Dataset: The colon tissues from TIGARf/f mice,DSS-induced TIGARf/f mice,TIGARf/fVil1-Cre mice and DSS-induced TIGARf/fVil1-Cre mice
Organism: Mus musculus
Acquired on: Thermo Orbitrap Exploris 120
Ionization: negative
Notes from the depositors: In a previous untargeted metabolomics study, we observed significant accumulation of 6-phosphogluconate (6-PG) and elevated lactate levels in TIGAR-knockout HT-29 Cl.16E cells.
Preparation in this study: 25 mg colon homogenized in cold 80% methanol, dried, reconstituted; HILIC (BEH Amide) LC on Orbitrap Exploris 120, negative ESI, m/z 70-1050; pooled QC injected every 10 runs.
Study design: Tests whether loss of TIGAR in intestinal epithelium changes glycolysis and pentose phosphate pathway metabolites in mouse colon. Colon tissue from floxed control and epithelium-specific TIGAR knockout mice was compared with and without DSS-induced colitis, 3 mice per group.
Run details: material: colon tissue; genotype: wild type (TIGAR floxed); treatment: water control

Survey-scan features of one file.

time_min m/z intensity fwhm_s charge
3.42 112.9856 4.5e5 6 -
3.43 169.0983 1.3e5 4 -
3.44 127.9990 1.3e5 3 -
3.44 132.8679 3.6e5 3 -
3.46 132.8678 3.7e5 1 -
3.47 245.9867 2.8e5 4 -
3.48 117.0192 2.3e5 5 -
3.48 201.9970 1.7e5 4 -
3.48 89.0244 4.2e5 5 -
3.49 112.9856 4.5e5 3 -
3.49 161.0092 3.1e5 4 -
3.49 71.0139 1.4e5 6 -
3.51 218.7784 1.5e5 30 -
3.53 129.0558 3.2e5 4 -
3.53 226.0721 2.4e5 12 -
3.54 214.7832 3.9e5 30 -
3.54 93.0207 2.3e5 6 -
3.54 115.0401 1.3e5 9 -
3.55 144.8664 4.7e5 34 -
3.55 120.0316 3.5e5 1 -
3.55 146.8635 3.4e5 33 -
3.55 130.9986 1.3e5 2 -
3.55 124.0404 1.8e5 12 -
3.56 132.8679 6.0e5 6 -
3.56 212.7858 1.9e5 29 -
3.57 303.2330 1.9e5 2 1
3.58 154.0510 2.4e5 11 -
3.58 123.9021 1.7e5 13 -
3.59 281.2486 4.3e5 4 1
3.59 120.0316 3.7e5 4 -
3.60 369.2274 2.0e5 4 -
3.60 555.2722 1.1e5 2 1
3.61 191.0826 1.2e5 3 -
3.61 125.9001 1.2e5 62 -
3.61 871.6900 1.9e5 5 1
3.61 279.2330 2.0e5 3 1
3.61 556.3041 1.5e5 2 1
3.62 428.0865 3.4e5 5 1
3.62 418.0963 2.7e5 10 -
3.62 112.9856 5.1e5 8 -
3.63 242.2127 1.3e5 3 -
3.63 552.2731 2.8e5 3 1
3.63 789.6124 2.4e5 4 1
3.64 93.0207 2.5e5 2 -
3.64 253.2173 1.5e5 4 1
3.65 528.2731 1.0e6 3 1
3.65 530.2894 1.8e5 3 1
3.65 764.5545 1.6e5 3 1
3.65 759.5657 2.4e5 3 1
3.65 737.5367 1.2e5 3 1
3.66 506.2887 5.5e5 3 1
3.66 747.5655 1.3e5 3 1
3.67 744.5659 1.7e5 3 -
3.67 467.3011 7.9e5 3 1
3.68 450.2858 1.5e5 3 1
3.68 483.2727 2.1e5 3 1
3.68 175.8284 1.9e5 23 -
3.69 163.8403 4.8e5 34 -
3.69 165.8374 4.7e5 33 -
3.69 120.0316 3.7e5 4 -
3.70 176.8260 8.3e5 30 -
3.70 216.7806 3.2e5 30 -
3.70 227.2016 2.1e5 4 -
3.71 200.0564 5.2e5 2 1
3.71 111.0200 2.3e5 3 -
3.71 325.0653 1.8e5 2 1
3.72 306.0579 7.3e5 2 1
3.72 110.0248 1.5e5 3 -
3.73 134.0473 6.0e5 3 1
3.73 134.8947 3.9e5 7 -
3.73 302.0662 3.4e5 2 1
3.73 112.0517 8.1e5 3 1
3.73 266.0895 5.1e5 2 1
3.73 326.1107 2.5e5 3 -
3.74 112.9856 6.7e5 4 -
3.74 120.0316 3.7e5 1 -
3.74 79.2752 3.3e5 1 -
3.74 81.9470 4.3e5 1 -
3.74 136.8631 2.5e5 17 -
3.75 132.8679 7.3e5 13 -
3.75 94.9808 2.6e5 24 -
3.76 167.8370 7.3e5 16 -
3.76 171.8312 3.7e5 3 -
3.76 678.4997 1.6e5 3 -
3.76 169.8341 8.6e5 17 -
3.76 819.5225 1.9e5 3 1
3.76 203.0871 1.7e5 4 -
3.76 763.5088 1.4e5 3 1
3.77 602.3459 3.3e5 3 1
3.77 825.4705 2.3e5 4 -
3.77 565.3621 2.1e5 3 1
3.77 677.4948 3.3e5 3 -
3.77 604.3618 1.6e5 3 -
3.77 585.3524 1.2e5 3 -
3.78 82.3891 8.6e5 3 -
3.78 81.9471 7.6e5 2 -
3.78 79.3869 6.4e5 3 -
3.78 79.4974 4.4e5 3 -
3.78 82.0586 3.0e5 3 -
3.78 93.0207 2.6e5 9 -
